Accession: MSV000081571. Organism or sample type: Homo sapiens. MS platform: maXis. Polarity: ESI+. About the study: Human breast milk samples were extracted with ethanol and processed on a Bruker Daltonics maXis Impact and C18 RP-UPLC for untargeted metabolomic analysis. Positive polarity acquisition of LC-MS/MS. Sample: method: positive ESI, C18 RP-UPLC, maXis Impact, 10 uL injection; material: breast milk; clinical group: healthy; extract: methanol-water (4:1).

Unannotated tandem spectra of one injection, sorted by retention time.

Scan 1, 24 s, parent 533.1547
127.0413/3;161.0318/2;182.0335/14;191.0391/39;200.0450/20;201.0067/2;201.0480/3;209.0478/4;242.0525/6;251.0582/5;254.0523/3;261.0295/8;263.0595/30;272.0650/36;273.0613/5;279.0384/13;281.0689/25;321.0507/18;323.0792/2;332.0919/2;344.0848/12;353.0919/42;354.0881/3;362.0962/100;363.0591/5;363.0962/10;364.0829/2;381.0776/2

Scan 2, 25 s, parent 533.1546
97.0317/3;170.0319/4;182.0333/21;184.0290/2;191.0378/46;192.0402/2;200.0429/31;242.0534/4;261.0256/11;263.0581/18;264.0599/3;272.0639/34;273.0655/5;279.0383/10;281.0704/23;302.0750/4;321.0475/15;322.0527/4;323.0828/3;344.0870/18;353.0913/44;354.0931/3;362.0955/100;363.0653/3;363.0978/8;364.0880/4;381.0685/5

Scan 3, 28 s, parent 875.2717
281.0691/2;353.0892/7;362.0969/100;363.0996/12;364.0963/2;533.1557/13;533.6530/3

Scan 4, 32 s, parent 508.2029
97.0296/9;120.0816/100;120.1063/7;121.0835/16;131.0479/5;134.0082/5;138.0546/6;144.0684/6;145.0495/11;163.0614/14;166.0861/84;167.0888/7;168.0668/8;170.0376/5;174.0448/7;182.0387/5;191.0373/10;200.0429/6;201.0102/7;261.0281/14;264.0601/9;266.0601/6;279.0432/13;337.0943/8;362.1013/14;364.0933/8;365.1063/70;426.1226/5

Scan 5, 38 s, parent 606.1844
187.0229/6;191.0370/10;194.9734/6;200.0422/12;206.0076/9;214.0517/6;242.0619/8;243.0652/7;263.0574/17;264.0653/40;272.0624/28;273.0739/12;279.0384/9;281.0663/9;294.6959/8;295.0239/7;321.0521/12;345.0926/8;353.0870/42;354.0936/7;355.0987/8;362.0956/100;364.1138/7;365.1047/10;382.0749/7;435.1264/34;443.1661/8;562.3136/6

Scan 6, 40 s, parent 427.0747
135.0015/9;158.9989/7;161.0178/7;170.9975/9;173.0200/7;177.0077/7;179.0265/10;185.0199/8;187.0194/8;189.0068/17;191.0405/16;201.0054/14;219.0226/33;224.0427/9;234.0882/7;237.0296/12;239.0189/8;245.0510/7;255.0372/11;261.0299/70;262.1065/8;265.0529/7;279.0401/100;281.0417/7;305.0161/7;307.0390/10;321.0400/7;347.0852/7

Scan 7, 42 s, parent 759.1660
228.2306/7;249.0259/7;261.0298/42;263.0332/7;279.0380/52;280.0493/7;321.0500/55;322.0506/32;365.1053/8;390.0895/5;393.0694/14;394.0970/6;417.0509/42;419.0529/12;420.0607/7;435.0605/36;436.0554/17;437.0546/23;462.0466/6;483.0999/100;484.1068/14;484.3415/6;485.1018/10;505.6170/7;543.1063/7;593.5107/6;603.1488/47;605.1591/8

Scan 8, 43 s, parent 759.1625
204.0964/10;238.9651/6;261.0307/26;279.0379/60;295.9757/6;299.0098/9;321.0502/68;322.0521/6;323.0436/8;355.9962/7;365.1011/14;366.1433/10;393.0752/11;401.0463/6;417.0432/32;418.0551/6;419.0309/9;435.0557/40;436.0675/9;437.0554/17;466.9893/6;472.2283/6;483.1013/100;484.1035/20;488.0012/7;603.1382/71;604.1379/8;607.1288/6

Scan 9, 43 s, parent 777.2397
218.9706/7;254.9639/6;264.0754/7;264.1953/6;270.9667/8;274.0902/9;276.9988/23;281.0695/8;291.0112/8;299.0408/11;310.0219/7;319.0043/9;322.0528/10;337.0219/21;344.0951/8;362.0992/50;363.0991/19;363.1415/7;365.0965/7;384.0574/7;387.0018/7;397.0453/27;415.0606/8;433.0229/31;435.0678/6;435.1226/100;619.1226/9;658.2156/6

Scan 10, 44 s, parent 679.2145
174.9760/5;191.0398/9;202.9021/5;255.0613/6;261.0269/10;262.0217/4;264.0685/6;272.0698/9;276.9990/10;279.0393/8;287.9886/6;317.1031/5;337.1020/13;338.1213/8;339.0847/5;352.0039/4;362.0995/16;365.1045/100;366.1095/12;367.1125/5;369.0224/4;426.1299/4;435.1205/30;435.2232/4;437.1293/4;466.1164/6;493.0750/5;508.1578/8

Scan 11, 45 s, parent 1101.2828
258.1032/5;279.0648/5;315.0749/5;321.0484/6;360.1499/5;365.1043/9;417.0473/7;417.2515/4;435.0584/15;436.0607/5;437.0577/7;441.0888/4;457.0203/5;469.0527/7;483.1046/20;484.1005/7;511.1646/4;543.1194/4;603.1464/100;604.1385/15;702.7159/5;716.0560/5;723.1851/18;724.2023/6;759.1657/41;760.1683/13;761.1613/11;763.1619/6

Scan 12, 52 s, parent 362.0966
97.0302/57;98.9775/28;105.0315/28;127.0361/21;145.0553/25;146.0246/35;152.0236/36;158.0221/20;158.9931/31;161.0275/28;163.0733/28;167.0295/23;182.0349/90;185.0403/26;191.0383/87;195.0146/27;207.0184/20;212.0415/24;213.0030/20;219.0115/23;237.0304/21;255.0295/23;261.0295/60;272.0647/26;279.0355/100;280.0436/20;305.0877/66;347.0926/63

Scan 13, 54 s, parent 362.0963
98.0320/21;115.9852/18;118.0106/18;121.0238/21;125.0285/20;129.0183/22;143.0056/18;143.0259/24;146.0574/19;152.0197/25;153.0305/25;156.0079/18;163.0571/31;165.0069/27;170.0297/18;170.9966/25;179.0221/26;182.0364/39;191.0366/100;200.0392/25;209.0532/23;219.0125/58;261.0278/43;263.0633/23;272.0603/18;278.9621/20;279.0447/93;281.0704/22

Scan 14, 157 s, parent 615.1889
152.0875/3;158.9999/3;199.0614/4;279.0868/3;283.9543/3;301.0728/20;307.1012/4;323.0623/4;331.8549/4;337.1053/100;338.1021/19;339.1206/4;382.0613/3;382.9712/3;395.3212/4;396.9734/4;402.0207/4;406.4785/3;408.6955/3;440.8618/3;455.1055/4;508.9815/3;511.0221/3;511.2431/4;520.0192/3;523.5172/3;563.6339/3;574.3061/4

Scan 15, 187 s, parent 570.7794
86.0975/13;110.0702/51;129.1043/15;153.1019/32;156.0764/100;157.0818/13;159.0757/18;181.1359/11;183.1509/13;187.0707/11;201.1055/25;203.0688/18;211.1458/23;227.0713/12;229.1013/11;258.1476/21;269.1599/11;298.1764/35;345.1736/12;352.1671/15;353.2141/24;354.2072/13;355.1986/18;371.2293/79;372.2340/14;441.1714/14;468.2789/20;538.2223/12

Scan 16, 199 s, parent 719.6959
136.0745/20;153.1040/22;156.0770/100;157.1101/45;181.1017/20;183.1477/85;185.0962/19;211.1429/65;215.1394/59;229.0996/25;289.1651/27;298.1772/52;340.1868/21;383.1656/19;431.2984/28;467.3443/32;575.9157/22;576.5989/28;583.3141/20;636.9604/57;637.2921/64;637.6331/23;638.3016/25;692.2947/21;692.7156/27;693.7942/29;694.3015/18;695.3059/19

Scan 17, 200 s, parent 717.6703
110.0734/33;116.0689/15;156.0766/62;157.0792/17;157.0996/18;175.1172/12;183.1499/100;184.1528/14;185.0930/11;197.1284/22;201.1031/14;211.1456/66;215.1384/66;243.1357/18;254.1610/11;269.1621/16;280.1680/14;298.1745/51;299.1730/11;477.2211/12;541.7632/12;575.9161/12;631.2805/14;636.9646/54;637.2946/45;637.6250/20;637.9625/14;692.3117/13

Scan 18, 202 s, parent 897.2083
110.0721/15;129.1013/20;183.1480/23;187.1087/16;197.1625/24;211.1454/18;240.1313/33;257.1265/17;258.1426/23;309.1529/15;327.1735/20;343.2381/16;353.2213/29;354.2174/28;370.1720/22;371.2285/100;372.2325/27;413.2215/20;441.2090/33;556.2704/30;850.4313/20;850.6868/15;867.9467/25;868.1831/49;868.4448/26;868.6949/23;868.9312/21;897.2090/32

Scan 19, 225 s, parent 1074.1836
183.1490/31;190.1267/4;197.1290/5;211.1445/17;232.0931/5;244.0908/4;258.1288/3;286.1776/100;287.1818/23;302.2103/3;385.2487/12;430.1492/4;584.7831/3;646.9923/4;667.2853/4;774.6832/5;812.3589/5;812.6984/4;846.0521/6;902.0736/8;939.7207/4;940.0985/5;940.7693/8;978.7997/3;979.1212/8;979.8032/4;1049.1680/3;1074.1677/4

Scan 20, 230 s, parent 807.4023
159.1120/7;183.1519/37;187.1050/10;203.0714/7;214.1194/6;228.1658/7;235.1081/7;242.0763/12;286.1756/100;287.1818/12;302.1279/11;347.1167/6;399.0060/6;401.2497/7;455.5153/7;506.2708/6;561.8227/6;570.7498/6;576.9008/7;596.1800/7;610.7585/7;611.0601/7;634.2598/6;644.0999/7;650.4139/6;752.8195/7;761.3450/6;774.3340/7

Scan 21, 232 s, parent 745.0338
86.0969/5;175.0714/9;183.1486/42;185.0578/14;189.1269/7;199.0715/6;211.1436/31;217.0760/7;232.0943/6;241.0878/7;243.0777/5;286.1767/100;287.1784/26;319.1168/6;333.0647/12;343.1230/7;347.1288/8;441.0077/10;476.9953/5;482.1952/7;556.9063/8;557.3463/7;580.2773/5;668.2739/7;668.7927/8;669.2607/6;712.3330/6;740.4211/5

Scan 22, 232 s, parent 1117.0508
189.1237/6;211.1445/24;286.1770/100;287.1765/18;333.0644/21;347.1347/6;355.0483/5;385.2411/13;668.2793/5;692.2092/5;774.3623/5;818.3637/6;846.9591/5;850.3740/11;850.9037/5;859.3898/10;859.8702/9;860.3857/7;907.4178/7;911.4452/5;924.9300/8;925.4434/7;966.4519/6;974.4532/20;974.9626/15;975.4802/12;975.9648/5;1117.0579/14

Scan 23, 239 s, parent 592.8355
86.0958/18;120.0797/56;129.1040/32;157.0955/23;169.1333/31;171.1123/25;172.1096/21;185.0890/21;197.1052/27;197.1272/16;214.1311/23;216.1379/16;217.1325/81;226.1191/100;227.1208/19;230.1121/17;244.1654/97;245.1289/27;296.1745/20;339.2010/26;341.1445/24;416.2420/21;444.2368/39;507.2248/31;574.8361/21;582.3649/41;583.8345/21;584.3502/16

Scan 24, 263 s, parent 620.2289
125.9928/5;174.0751/7;245.9379/4;247.9328/6;270.9814/4;278.1420/5;289.9442/8;290.9269/5;291.9419/6;308.9405/4;310.9954/5;331.9548/17;351.9575/5;353.9524/6;373.9634/6;391.9823/5;393.9717/22;411.9842/5;413.9761/14;415.9729/8;455.9838/20;475.9930/25;477.9897/42;494.0138/5;540.0070/100;541.0190/10;558.0156/36;559.0156/7

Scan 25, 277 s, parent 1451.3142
164.1066/26;168.0644/8;186.0736/10;213.1667/10;218.1350/10;261.1096/10;277.1907/91;278.1935/19;305.1859/100;306.1790/16;325.1916/10;341.2040/9;453.2586/8;515.3217/34;515.5615/9;516.3292/13;552.3055/12;1358.0884/10;1433.7739/10;1437.0702/39;1437.1771/12;1437.2981/20;1437.5287/14;1437.5815/16;1437.8225/47;1438.0621/34;1438.3038/25;1438.5583/18

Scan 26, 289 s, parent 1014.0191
115.0883/24;183.1496/71;197.1257/26;199.1792/35;205.1216/24;211.1453/53;212.1429/25;226.1189/100;252.1076/27;280.1657/22;309.1572/22;323.1707/68;327.1677/58;354.1758/65;355.2308/34;426.2332/28;436.2563/44;453.2434/32;511.2858/43;572.3359/23;598.2980/29;604.3366/23;624.3692/67;696.4149/28;729.3983/25;862.4786/29;946.5482/22;952.5319/26

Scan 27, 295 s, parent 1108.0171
84.0451/10;138.0526/11;183.1508/19;184.1492/9;211.1465/21;217.1402/8;226.1174/89;230.1177/8;231.1009/11;252.1556/7;268.1700/7;293.1953/8;323.1611/9;327.1625/16;328.1525/18;338.2086/7;342.1823/8;345.1773/100;346.1794/14;347.1762/7;356.1947/12;366.1428/11;408.2590/17;436.2535/33;555.3148/24;598.2959/8;780.4247/32;781.4389/7

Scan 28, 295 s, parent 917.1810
126.0566/13;138.0535/16;183.1506/47;186.0765/17;197.1279/15;198.1201/19;204.0909/21;211.1437/50;226.1178/100;226.1566/31;245.1292/25;274.0953/16;295.1805/17;322.1689/17;323.1729/44;334.1873/13;342.1778/14;354.1787/28;355.1748/14;366.1429/16;372.1512/14;377.1588/14;436.2500/13;453.2636/13;454.2469/13;507.2255/20;512.2919/17;862.4749/21

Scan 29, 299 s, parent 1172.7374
101.0714/14;110.0729/20;115.0845/17;183.1486/40;204.0856/43;211.1435/37;226.1182/100;227.1183/20;242.1483/14;257.1227/13;309.1534/14;323.1715/15;327.1628/21;354.1823/20;366.1398/35;408.2554/16;436.2508/39;437.2572/15;470.2486/16;484.7894/25;487.2689/14;511.2839/28;552.3114/16;598.3013/23;624.3659/22;640.3625/16;640.8929/13;1144.6591/18

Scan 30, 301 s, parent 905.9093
101.0741/13;110.0725/12;115.0873/13;129.1031/15;169.1315/16;183.1492/49;198.1246/23;211.1454/43;212.1445/14;217.1311/14;226.1187/100;226.1513/24;227.1168/18;309.1552/14;323.1703/32;327.1689/12;339.2020/21;354.1754/26;436.2552/14;440.2514/13;453.2487/14;470.2447/14;507.2251/20;511.2900/17;598.3083/12;624.3668/18;625.3711/13;812.4383/12

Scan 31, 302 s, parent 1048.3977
169.1327/15;183.1494/23;198.1242/19;211.1431/35;226.1175/100;226.1531/12;243.1416/11;309.1534/11;323.1697/44;325.1886/11;354.1770/23;388.1638/11;396.2216/12;408.2576/17;422.2392/11;436.2524/24;453.2451/13;470.2489/14;487.2685/12;511.2863/17;552.3134/12;598.3051/23;624.3679/12;697.3649/18;721.4189/16;862.4850/20;863.4797/13;946.5303/13

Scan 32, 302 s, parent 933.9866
110.0728/21;136.0767/11;169.1334/13;181.0966/12;183.1497/49;197.1262/13;198.1231/22;211.1447/48;217.1330/11;226.1174/100;226.1536/18;227.1173/21;245.1252/12;295.1843/12;309.1589/11;323.1703/22;339.2068/11;354.1766/20;436.2583/16;440.2513/11;453.2484/17;511.2922/12;552.3179/12;598.3001/13;624.3690/24;640.3770/14;640.8796/13;753.4433/15

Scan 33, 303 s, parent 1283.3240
183.1499/34;198.1225/18;211.1440/32;226.1187/100;323.1709/38;327.1664/22;339.2022/19;388.1646/15;436.2538/63;437.2609/15;440.2484/16;452.2841/14;470.2395/19;484.7844/16;507.2238/15;511.2880/27;598.3032/21;624.3655/21;640.3815/18;640.8807/20;697.3706/16;862.4772/18;893.4847/17;946.5435/15;1015.8310/15;1016.0717/20;1016.3335/16;1059.6180/21

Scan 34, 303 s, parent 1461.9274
198.1226/29;201.1178/12;211.1458/38;226.1174/100;323.1689/35;327.1697/18;339.2078/14;342.1821/13;388.1641/16;408.2764/13;436.2553/67;437.2545/17;440.2457/18;507.2174/13;511.2815/25;572.3425/12;598.2976/24;624.3668/30;662.4303/15;666.3550/11;697.3655/25;834.5056/16;1060.5995/14;1071.0983/12;1189.9268/12;1271.7091/12;1408.0029/11;1438.8953/13

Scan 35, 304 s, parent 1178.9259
115.0876/12;183.1475/31;198.1216/12;211.1447/21;226.1182/100;227.1214/14;309.1559/13;323.1703/28;324.1681/12;341.1809/61;342.1822/14;408.2604/12;422.2347/10;436.2549/26;440.2455/10;470.2433/15;511.2909/15;533.3036/15;598.3041/13;624.3737/17;625.3798/10;640.3636/13;887.4708/10;905.4825/18;906.4895/14;1059.6251/20;1060.6201/11;1143.6313/9

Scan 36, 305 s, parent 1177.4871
129.1031/12;183.1486/32;198.1245/16;211.1462/18;226.1186/100;227.1162/10;243.1440/9;309.1538/17;323.1715/30;327.1686/13;341.1798/38;342.1876/15;436.2542/26;440.2505/9;452.2857/11;453.2467/9;470.2405/10;487.2712/8;511.2856/14;533.3087/11;598.2993/11;624.3694/13;640.3735/10;697.3692/11;905.4786/12;906.4907/8;946.5325/10;1059.6178/13

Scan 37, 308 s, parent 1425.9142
183.1501/25;198.1274/16;211.1449/29;226.1189/100;226.1555/13;227.1174/12;260.1071/11;323.1705/21;327.1675/17;339.2009/10;388.1660/12;408.2623/22;436.2552/78;437.2593/17;440.2508/10;470.2354/16;487.2717/11;511.2892/34;598.3029/19;624.3698/21;625.3758/12;640.3757/16;640.8862/13;697.3633/14;1059.6133/13;1189.6730/10;1189.9106/15;1190.4170/16

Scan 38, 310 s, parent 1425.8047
183.1468/20;211.1429/29;226.1193/100;227.1201/11;230.1192/12;257.1221/20;309.1611/11;323.1730/32;408.2583/15;422.2347/12;436.2566/75;437.2629/18;440.2468/12;470.2406/18;487.2673/11;493.2749/10;511.2888/35;512.2855/10;598.2947/16;624.3719/38;625.3847/10;697.3665/18;834.5121/11;1016.3427/13;1059.6196/20;1143.6434/10;1190.1823/10;1190.4178/12

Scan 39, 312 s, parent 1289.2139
169.0963/24;183.1464/23;198.1268/20;207.1127/18;211.1417/33;226.1180/100;268.1645/37;282.1812/24;323.1723/21;363.1631/19;367.2307/41;408.2602/23;410.2396/34;436.2576/38;453.2458/19;465.2043/18;480.3151/18;549.3353/37;566.3083/20;578.2974/24;584.2980/20;682.8698/20;777.4743/19;788.4295/21;911.5003/45;1074.5521/28;1075.5598/24;1167.6073/25

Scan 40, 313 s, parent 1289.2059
101.0710/27;183.1474/38;211.1403/32;226.1192/100;227.1250/19;268.1658/29;327.1646/18;340.1608/27;341.1681/19;354.1785/38;363.1624/25;367.2311/33;368.2307/18;410.2550/25;436.2576/29;437.2619/19;453.2538/23;465.2110/20;480.3143/20;566.3265/25;578.2883/21;621.8593/19;624.4055/21;776.4649/30;847.4460/19;911.5076/34;1074.5563/22;1168.6062/18

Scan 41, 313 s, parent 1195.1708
183.1480/46;198.1285/26;211.1446/54;212.1448/21;226.1187/100;227.1216/22;268.1279/47;286.1397/48;323.1701/40;327.1690/24;354.1749/29;363.2040/19;371.2272/22;381.2109/52;399.2263/44;408.2563/24;436.2556/64;437.2592/20;470.2387/18;572.3286/18;598.3032/30;624.3697/33;862.4697/20;969.7921/18;1059.6174/30;1060.6133/18;1143.6614/33;1144.6566/23

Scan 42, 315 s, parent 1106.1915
169.0971/15;169.1321/19;183.1479/48;198.1224/30;205.1161/15;211.1468/67;226.1185/100;227.1204/20;261.1239/17;268.1678/20;282.1797/21;323.1675/33;324.2250/14;339.1978/14;354.1744/17;363.1676/19;367.2433/19;379.1907/14;410.2371/34;436.2524/40;453.2451/33;470.2393/14;480.3196/20;566.3229/23;578.2943/18;683.3800/14;691.3900/14;911.4979/17

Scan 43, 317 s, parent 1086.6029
169.1339/18;183.1497/50;198.1254/32;211.1423/34;226.1180/100;227.1190/21;268.1255/23;286.1412/39;323.1696/38;327.1653/20;339.1980/15;354.1786/17;381.2069/34;396.2295/17;399.2224/28;420.2302/15;436.2559/51;437.2573/17;470.2430/15;487.2679/14;511.2839/21;598.3004/26;599.3005/16;624.3654/24;625.3707/13;712.4216/13;1059.6248/14;1060.6052/18

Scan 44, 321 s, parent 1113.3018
169.0968/14;169.1345/15;183.1492/36;197.1276/11;198.1260/16;211.1434/34;226.1185/100;226.1518/12;227.1216/10;233.1292/12;268.1642/16;323.1676/25;340.1683/11;354.1756/25;363.1686/15;367.2372/15;408.2571/14;410.2404/17;436.2539/26;453.2437/16;470.2526/11;480.3175/12;511.2851/17;549.3369/12;578.2961/10;624.3694/17;911.4974/19;1059.6165/10

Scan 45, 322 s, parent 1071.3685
101.0708/17;159.0939/20;169.0999/17;169.1331/19;183.1484/30;198.1233/20;211.1439/48;226.1164/100;227.1218/17;282.1790/14;323.1705/32;325.1820/21;327.1677/20;354.1759/30;436.2574/29;440.2498/19;453.2444/14;466.2530/14;480.3192/16;507.2213/15;511.2834/16;533.3011/15;596.3815/16;598.3038/30;624.3666/29;663.3751/17;663.4155/15;1059.6257/35

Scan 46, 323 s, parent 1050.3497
101.0713/17;136.0775/15;169.0981/22;169.1348/29;183.1486/54;198.1268/16;211.1451/43;226.1179/100;227.1193/23;233.1279/17;245.1263/18;268.1660/15;309.1512/15;323.1712/28;327.1668/24;339.2349/17;340.1573/20;354.1751/30;410.2369/21;426.2413/14;436.2525/32;437.2480/14;453.2380/19;480.3109/14;566.3228/20;578.3142/14;624.3739/19;911.4998/15

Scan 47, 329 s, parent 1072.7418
110.0704/31;115.0859/14;183.1491/100;198.1230/30;211.1446/55;212.1065/16;212.1428/21;217.1347/18;226.1200/61;226.1547/19;227.1211/13;323.1754/38;324.2300/14;354.1799/23;397.2301/13;422.2390/14;423.2358/13;436.2518/30;453.2416/13;507.2260/15;511.2848/18;566.3184/13;575.3392/13;598.3065/17;640.3813/17;788.4419/14;862.4641/15;903.5106/15

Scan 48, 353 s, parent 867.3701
129.1001/2;170.1371/2;181.0969/2;183.1513/2;185.1276/2;188.1430/2;264.2428/2;315.1644/2;335.9987/2;405.7050/3;437.1988/3;438.2188/3;453.1664/100;453.2578/3;454.1682/28;455.1664/11;570.9646/2;605.5478/3;762.4749/2

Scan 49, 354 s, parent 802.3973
134.0596/6;147.1138/6;169.0206/7;220.0381/36;221.0462/6;226.1199/6;245.2227/6;286.1512/7;290.1804/5;296.0456/5;326.0678/5;327.1578/6;337.2753/100;338.2775/29;355.1771/5;391.9185/7;430.1415/5;437.1866/6;453.0718/5;456.9869/5;490.1512/8;491.1158/6;556.2985/18;557.3006/6;629.7351/5;639.0778/7;647.9567/6;773.1288/6

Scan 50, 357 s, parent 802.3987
140.0716/9;152.0703/17;170.0833/4;188.0917/7;206.1004/5;220.0363/17;294.0723/7;337.2728/87;338.2780/14;339.2851/7;350.1494/4;478.2931/10;479.2908/4;538.2935/32;539.2985/11;556.3018/100;557.3139/23;558.3033/4;568.3046/6;586.3154/15;587.3165/8;604.3278/14;605.3298/6;622.3398/4;766.3769/10;767.3794/4;784.3735/3;802.3976/8

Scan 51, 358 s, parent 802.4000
106.0656/5;122.0635/5;134.0598/5;140.0687/9;152.0705/16;170.0821/8;188.0924/8;220.0367/11;250.0461/7;294.0735/11;337.2725/100;338.2762/25;339.2764/4;478.2974/5;538.2935/22;539.2959/5;556.3027/91;557.3077/26;558.3076/7;568.3000/5;586.3097/13;587.3207/6;604.3215/6;605.3289/3;766.3608/7;767.3818/3;784.3832/4;802.4042/8
